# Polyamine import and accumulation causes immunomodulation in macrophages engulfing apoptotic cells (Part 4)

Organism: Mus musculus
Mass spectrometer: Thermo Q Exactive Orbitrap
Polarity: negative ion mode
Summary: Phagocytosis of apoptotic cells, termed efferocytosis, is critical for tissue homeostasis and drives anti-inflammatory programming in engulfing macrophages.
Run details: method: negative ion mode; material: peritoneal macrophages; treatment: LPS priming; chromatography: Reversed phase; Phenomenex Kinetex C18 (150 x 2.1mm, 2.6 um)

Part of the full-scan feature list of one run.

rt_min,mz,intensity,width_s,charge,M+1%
1.71,183.102,4.0e4,2,-,-
1.71,352.977,2.1e4,3,-,-
1.71,300.952,1.1e4,2,-,-
1.71,366.993,1.1e4,3,-,-
1.71,143.070,1.5e5,19,-,-
1.71,159.101,9.4e4,2,-,-
1.71,270.974,7.2e4,8,-,-
1.71,291.007,6.8e4,4,-,-
1.71,288.953,5.2e4,4,-,-
1.71,113.979,4.2e4,7,-,-
1.71,181.008,3.7e4,4,-,-
1.71,234.981,3.4e4,4,-,-
1.71,187.097,3.3e4,5,-,-
1.71,302.969,3.0e4,4,-,-
1.71,305.023,3.0e4,4,-,-
1.71,286.937,2.6e4,4,-,-
1.71,129.974,2.2e4,5,-,-
1.71,248.996,2.0e4,3,-,-
1.71,373.010,1.8e4,2,-,-
1.71,213.112,1.7e4,3,-,-
1.71,238.931,1.4e4,4,-,-
1.71,316.984,1.2e4,2,-,-
1.72,209.003,1.5e5,7,-,-
1.72,248.960,1.5e5,5,-,-
1.72,223.019,1.3e5,5,-,-
1.72,157.086,1.3e5,5,-,-
1.72,110.999,8.5e4,1,-,-
1.72,220.965,5.7e4,4,-,-
1.72,238.989,5.1e4,4,-,-
1.72,316.947,4.7e4,5,-,-
1.72,131.989,3.4e4,2,-,-
1.72,227.128,3.1e4,2,-,-
1.72,358.994,2.2e4,2,-,-
1.72,156.040,1.7e4,5,-,-
1.72,264.934,1.6e4,2,-,-
1.72,278.950,1.4e4,2,-,-
1.73,125.034,1.6e5,67,-,-
1.73,96.008,1.5e5,66,-,-
1.73,156.990,1.5e5,6,-,-
1.73,173.117,1.2e5,2,-,-
1.73,276.991,9.4e4,5,-,-
1.73,142.974,7.8e4,8,-,-
1.73,330.963,5.6e4,4,-,-
1.73,177.058,4.7e4,2,-,-
1.73,183.026,1.7e4,5,-,-
1.73,182.056,1.7e4,4,-,-
1.73,178.993,1.7e4,4,-,-
1.73,142.086,1.6e4,3,-,-
1.73,136.014,1.3e4,6,-,-
1.73,129.969,1.1e4,34,-,-
1.73,180.972,1.5e5,8,-,-
1.73,196.983,5.1e4,13,-,-
1.73,184.915,4.5e4,10,-,-
1.73,234.064,3.9e4,2,-,-
1.73,126.029,3.8e4,59,-,-
1.73,169.061,2.9e4,16,-,-
1.73,158.938,2.0e4,17,-,-
1.74,294.982,1.3e5,2,-,-
1.74,230.985,9.2e4,2,-,-
1.74,116.971,6.2e4,9,-,-
1.74,213.025,5.3e4,3,-,-
1.74,241.144,4.8e4,2,-,-
1.74,151.050,4.4e4,16,-,-
1.74,167.019,3.5e4,2,-,-
1.74,124.039,3.1e4,26,-,-
1.74,193.008,2.9e4,60,-,-
1.74,154.995,2.3e4,11,-,-
1.74,96.019,2.1e4,64,-,-
1.74,193.089,1.9e4,2,-,-
1.75,227.041,1.2e5,3,-,-
1.75,128.958,7.5e4,8,-,-
1.75,104.952,6.9e4,7,-,-
1.75,497.167,6.3e4,1,-,-
1.75,201.077,1.5e4,4,-,-
1.75,93.027,1.5e4,51,-,-
1.75,268.983,1.4e5,1,-,-
1.75,312.972,1.4e5,1,-,-
1.75,236.979,8.3e4,2,-,-
1.75,127.050,7.3e4,18,-,-
1.75,255.087,7.0e4,1,-,-
1.75,285.126,4.5e4,1,-,-
1.75,141.066,2.8e4,12,-,-
1.75,89.034,2.0e4,40,-,-
1.75,118.968,2.0e4,7,-,-
1.75,92.926,2.0e4,5,-,-
1.75,114.029,1.4e4,3,-,-
1.76,100.039,1.2e5,47,-,-
1.76,187.133,5.7e4,3,-,-
1.76,344.979,4.8e4,4,-,-
1.76,171.076,3.2e4,15,-,-
1.76,221.085,2.8e4,4,-,-
1.76,253.111,2.4e4,2,-,-
1.76,115.989,2.2e4,50,-,-
1.76,199.169,1.5e4,9,-,-
1.76,211.133,1.1e5,1,-,-
1.76,144.065,1.0e5,42,-,-
1.76,157.068,9.7e4,4,-,-
1.76,140.985,8.2e4,53,-,-
1.76,130.050,8.2e4,20,-,-
1.76,115.005,7.8e4,48,-,-
1.76,448.306,7.2e4,1,-,-
1.76,235.100,5.7e4,6,-,-
1.76,108.044,4.0e4,12,-,-
1.76,161.063,3.7e4,3,-,-
1.76,155.045,3.5e4,19,-,-
1.76,126.904,2.7e4,67,-,-
1.76,152.001,2.7e4,15,-,-
1.76,389.068,2.2e4,3,-,-
1.76,153.029,2.2e4,11,-,-
1.76,122.071,2.1e4,9,-,-
1.76,241.057,2.1e4,2,-,-
1.76,123.038,1.8e4,10,-,-
1.76,100.022,1.7e4,17,-,-
1.76,177.040,1.6e4,7,-,-
1.76,235.082,1.6e4,2,-,-
1.76,149.054,1.5e4,7,-,-
1.77,175.078,1.1e5,4,1,17
1.77,101.034,9.5e4,66,-,-
1.77,128.070,8.3e4,67,-,-
1.77,131.070,4.6e4,20,-,-
1.77,375.052,4.2e4,5,-,-
1.77,177.094,3.8e4,4,-,-
1.77,230.139,3.7e4,1,-,-
1.77,201.112,3.6e4,1,-,-
1.77,239.094,3.6e4,7,-,-
1.77,112.003,3.3e4,59,-,-
1.77,140.034,3.1e4,21,-,-
1.77,100.932,2.8e4,14,-,-
1.77,153.066,2.7e4,15,-,-
1.77,249.153,2.7e4,1,-,-
1.77,381.047,2.6e4,4,-,-
1.77,213.149,2.4e4,6,-,-
1.77,136.039,2.4e4,5,-,-
1.77,283.264,2.2e4,20,-,-
1.77,135.038,2.2e4,9,-,-
1.77,88.039,2.1e4,29,-,-
1.77,168.077,1.5e4,5,-,-
1.77,104.010,1.5e4,9,-,-
1.77,162.077,1.5e4,4,-,-
1.78,310.163,1.6e5,1,-,-
1.78,110.023,1.2e5,50,-,-
1.78,112.039,1.0e5,30,-,-
1.78,283.110,5.7e4,1,-,-
1.78,116.070,5.4e4,29,-,-
1.78,110.071,5.3e4,10,-,-
1.78,126.055,4.4e4,17,-,-
1.78,237.116,3.1e4,5,-,-
1.78,197.042,2.3e4,7,-,-
1.78,222.065,2.3e4,5,-,-
1.78,174.066,2.0e4,9,-,-
1.78,185.154,2.0e4,14,-,-
1.78,128.045,1.9e4,18,-,-
1.78,137.054,1.9e4,10,-,-
1.78,343.099,1.9e4,6,-,-
1.78,171.040,1.8e4,9,-,-
1.78,174.077,1.7e4,8,-,-
1.78,183.066,1.7e4,9,-,-
1.78,143.045,5.9e4,19,-,-
1.78,158.911,4.2e4,13,-,-
1.78,160.910,3.9e4,7,-,-
1.78,201.149,3.5e4,4,-,-
1.78,394.975,3.3e4,3,-,-
1.78,125.899,3.0e4,5,-,-
1.78,341.179,2.9e4,3,-,-
1.78,354.071,2.4e4,5,-,-
1.78,102.029,2.0e4,11,-,-
1.78,149.034,1.5e4,5,-,-
1.79,118.925,9.9e4,9,-,-
1.79,209.084,1.9e4,4,-,-
1.79,368.976,1.6e5,2,-,-
1.79,300.043,1.0e5,4,-,-
1.79,363.060,7.7e4,4,-,-
1.79,223.100,7.2e4,4,-,-
1.79,377.076,6.6e4,4,-,-
1.79,103.039,5.9e4,50,-,-
1.79,115.013,5.3e4,54,-,-
1.79,281.121,5.0e4,2,-,-
1.79,127.013,4.8e4,27,-,-
1.79,104.017,4.7e4,36,-,-
1.79,112.014,4.3e4,10,-,-
1.79,367.086,4.0e4,6,-,-
1.79,381.101,4.0e4,5,-,-
1.79,152.967,3.9e4,7,-,-
1.79,122.023,3.9e4,18,-,-
1.79,126.018,3.3e4,20,-,-
1.79,261.059,2.8e4,5,-,-
1.79,139.014,2.6e4,22,-,-
1.79,163.078,2.4e4,3,-,-
1.79,191.056,2.4e4,10,-,-
1.79,144.029,2.3e4,13,-,-
1.79,155.081,2.3e4,4,-,-
1.79,158.071,2.2e4,9,-,-
1.79,139.061,1.9e4,10,-,-
1.79,126.066,1.8e4,9,-,-
1.79,227.164,1.8e4,3,-,-
1.79,154.050,1.6e4,7,-,-
1.79,162.030,1.5e4,8,-,-
1.80,353.070,1.7e5,6,-,-
1.80,443.141,1.6e5,4,-,-
1.80,137.034,9.6e4,18,-,-
1.80,345.049,8.3e4,9,-,-
1.80,301.041,7.6e4,4,-,-
1.80,321.080,7.5e4,5,-,-
1.80,377.021,7.4e4,3,1,27
1.80,88.002,7.1e4,61,-,-
1.80,367.031,7.1e4,4,-,-
1.80,281.088,4.8e4,5,-,-
1.80,76.968,4.4e4,3,-,-
1.80,171.138,3.4e4,17,-,-
1.80,255.232,3.1e4,19,-,-
1.80,327.093,2.4e4,5,-,-
1.80,162.099,2.4e4,7,-,-
1.80,163.096,2.0e4,6,-,-
1.80,223.063,2.0e4,4,-,-
1.80,123.007,2.0e4,56,-,-
1.80,200.093,1.8e4,7,-,-
1.80,147.030,1.7e4,6,-,-
1.80,119.043,1.7e4,7,-,-
1.80,435.018,1.6e4,3,-,-
1.80,188.057,1.5e4,7,-,-
1.80,143.053,1.5e4,7,-,-
1.80,333.059,1.4e4,3,-,-
1.80,74.775,1.2e4,2,-,-
1.81,139.050,7.6e4,13,-,-
1.81,267.072,6.7e4,6,-,-
1.81,172.097,6.5e4,32,-,-
1.81,293.179,5.2e4,2,-,-
1.81,293.143,4.7e4,1,-,-
1.81,116.042,3.6e4,14,-,-
1.81,137.023,3.4e4,17,-,-
1.81,94.028,3.0e4,12,-,-
1.81,339.002,2.8e4,4,-,-
1.81,131.984,2.4e4,13,-,-
1.81,282.083,2.0e4,4,-,-
1.81,145.086,2.0e4,17,-,-
1.81,91.002,1.0e5,16,-,-
1.81,146.023,1.0e5,5,-,-
1.81,135.044,8.2e4,7,-,-
1.81,151.060,7.5e4,15,-,-
1.81,122.031,5.7e4,23,-,-
1.81,141.029,4.5e4,61,-,-
1.81,152.082,2.7e4,9,-,-
1.81,170.978,2.1e4,5,-,-
1.81,73.011,1.7e4,7,-,-
1.81,176.045,1.7e4,10,-,-
1.81,126.935,1.4e4,6,-,-
1.82,111.055,6.5e4,18,-,-
1.82,297.065,2.5e4,7,-,-
1.82,445.137,2.2e4,4,-,-
1.82,444.142,5.1e4,4,-,-
1.82,98.043,4.3e4,16,-,-
1.82,313.114,3.8e4,8,-,-
1.82,136.006,3.7e4,15,-,-
1.82,194.905,3.3e4,7,-,-
1.82,162.055,3.1e4,15,-,-
1.82,276.053,3.0e4,6,-,-
1.82,144.040,2.9e4,21,-,-
1.82,112.988,2.6e4,3,-,-
1.82,137.071,2.2e4,19,-,-
1.82,160.062,2.0e4,9,-,-
1.83,151.039,1.3e5,2,-,-
1.83,534.983,6.2e4,2,-,-
1.83,277.144,4.5e4,1,-,-
1.83,141.091,3.7e4,6,-,-
1.83,257.176,3.1e4,3,-,-
1.83,302.073,1.8e4,4,-,-
1.83,96.044,1.7e4,8,-,-
1.83,136.014,1.5e4,4,-,-
1.84,113.059,3.3e4,37,-,-
1.84,256.191,7.2e4,2,-,-
1.84,225.061,7.1e4,2,-,-
1.84,307.158,2.9e4,2,-,-
1.84,120.995,1.9e4,8,-,-
1.84,141.010,1.6e4,2,-,-
1.84,251.113,1.5e4,5,-,-
1.85,365.140,1.5e5,2,-,-
1.85,252.103,1.2e5,7,-,-
1.85,93.000,6.4e4,10,-,-
1.85,537.237,5.4e4,2,-,-
1.85,159.083,4.2e4,12,-,-
1.85,88.011,2.1e4,16,-,-
1.86,144.044,1.5e5,2,-,-
1.86,157.061,6.1e4,16,-,-
1.86,178.942,1.8e4,3,-,-
1.86,277.184,1.8e4,3,-,-
1.86,215.165,7.0e4,3,-,-
1.86,79.955,3.7e4,3,-,-
1.86,223.028,3.5e4,3,-,-
1.86,137.046,3.2e4,11,-,-
1.86,194.973,2.7e4,6,-,-
1.87,105.018,6.2e4,15,-,-
1.87,321.174,5.7e4,2,-,-
1.87,551.253,4.1e4,1,-,-
1.87,321.210,2.1e4,1,-,-
1.87,228.994,1.9e4,3,-,-
1.87,199.133,1.6e5,3,-,-
1.87,123.007,9.1e4,3,-,-
1.87,187.060,7.3e4,3,-,-
1.87,113.023,5.8e4,19,-,-
1.87,111.007,5.5e4,3,-,-
1.87,201.040,5.2e4,2,-,-
1.87,355.139,4.7e4,1,-,-
1.87,139.002,4.6e4,2,-,-
1.87,235.973,4.4e4,7,-,-
1.87,447.143,4.3e4,2,-,-
1.87,94.970,4.1e4,14,-,-
1.87,369.155,4.1e4,2,-,-
1.87,369.127,3.8e4,1,-,-
1.87,132.044,2.9e4,1,-,-
1.87,84.950,2.9e4,2,-,-
1.87,97.003,2.8e4,23,-,-
1.87,155.106,2.8e4,1,-,-
1.87,84.019,2.8e4,11,-,-
1.87,194.097,2.4e4,9,-,-
1.87,141.054,2.4e4,15,-,-
1.87,97.028,2.4e4,3,-,-
1.87,155.070,2.3e4,12,-,-
1.87,129.018,2.3e4,3,-,-
1.87,99.924,2.3e4,51,-,-
1.87,134.023,2.2e4,5,-,-
1.87,189.974,2.1e4,5,-,-
1.88,118.925,1.5e5,11,-,-
1.88,233.066,1.4e5,2,-,-
1.88,236.105,1.3e5,1,-,-
1.88,623.344,1.3e5,1,-,-
1.88,125.899,1.2e5,4,-,-
1.88,92.973,1.1e5,14,-,-
1.88,77.792,7.3e4,2,-,-
1.88,158.938,7.2e4,3,-,-
1.88,160.934,6.4e4,4,-,-
1.88,135.944,6.2e4,6,-,-
1.88,93.033,5.9e4,3,-,-
1.88,280.992,5.4e4,1,-,-
1.88,99.007,4.8e4,22,-,-
1.88,253.093,4.6e4,8,-,-
1.88,127.896,4.6e4,3,-,-
1.88,411.093,4.5e4,2,-,-
1.88,185.045,4.0e4,2,-,-
1.88,197.026,3.7e4,4,-,-
1.88,455.141,3.4e4,3,-,-
1.88,159.938,3.3e4,3,-,-
1.88,580.362,2.0e4,5,-,-
1.88,160.938,2.0e4,5,-,-
1.88,177.967,2.0e4,3,-,-
1.88,395.150,1.9e4,1,-,-
1.88,163.839,1.8e4,2,-,-
1.88,149.943,1.7e4,3,-,-
1.88,222.955,1.6e4,4,-,-
1.88,346.050,1.5e4,3,-,-
1.89,237.098,1.2e5,10,-,-
1.89,138.018,1.2e5,3,-,-
1.89,283.103,1.1e5,9,-,-
1.89,359.065,8.7e4,9,1,25
1.89,208.104,5.4e4,10,-,-
1.89,407.280,4.3e4,2,-,-
1.89,305.032,2.7e4,5,-,-
1.89,158.977,1.9e4,3,-,-
1.89,135.970,1.7e4,8,-,-
1.89,637.360,7.2e4,2,1,51
1.89,132.866,6.4e4,4,-,-
1.89,236.971,4.0e4,5,-,-
1.89,147.945,2.5e4,10,-,-
1.89,165.836,2.3e4,3,-,-
1.90,169.833,1.6e5,3,-,-
1.90,135.893,1.2e5,3,-,-
1.90,234.975,9.5e4,6,-,-
1.90,297.119,9.3e4,9,-,-
1.90,81.296,6.9e4,2,-,-
1.90,171.830,6.7e4,3,-,-
1.90,158.870,6.5e4,4,-,-
1.90,160.867,5.4e4,4,-,-
1.90,137.890,4.0e4,4,-,-
1.90,673.358,3.4e4,1,-,-
1.90,482.254,3.0e4,4,-,-
1.90,173.828,2.4e4,3,-,-
1.90,137.939,2.2e4,5,-,-
1.90,162.865,2.1e4,4,-,-
1.90,383.142,2.0e4,1,-,-
1.90,461.159,2.0e4,2,-,-
1.90,251.113,1.9e4,4,-,-
1.90,167.836,1.3e5,3,-,-
1.90,651.375,1.2e5,1,1,43
1.90,115.919,9.3e4,50,-,-
1.90,397.225,6.5e4,2,-,-
1.90,425.109,6.1e4,2,-,-
1.90,132.899,5.8e4,4,-,-
1.90,144.922,3.9e4,16,-,-
1.90,323.190,3.9e4,1,-,-
1.90,356.165,3.0e4,1,-,-
1.90,153.867,2.8e4,3,-,-
1.90,216.853,2.6e4,3,-,-
1.90,224.121,2.5e4,10,-,-
1.90,469.157,2.4e4,3,-,-
1.90,155.864,2.2e4,2,-,-
1.90,295.086,1.9e4,7,-,-
1.90,341.179,1.5e4,1,-,-
1.91,303.199,6.0e4,3,-,-
1.91,383.036,4.2e4,7,-,-
1.91,184.915,1.2e4,7,-,-
1.92,252.103,8.5e4,4,-,-
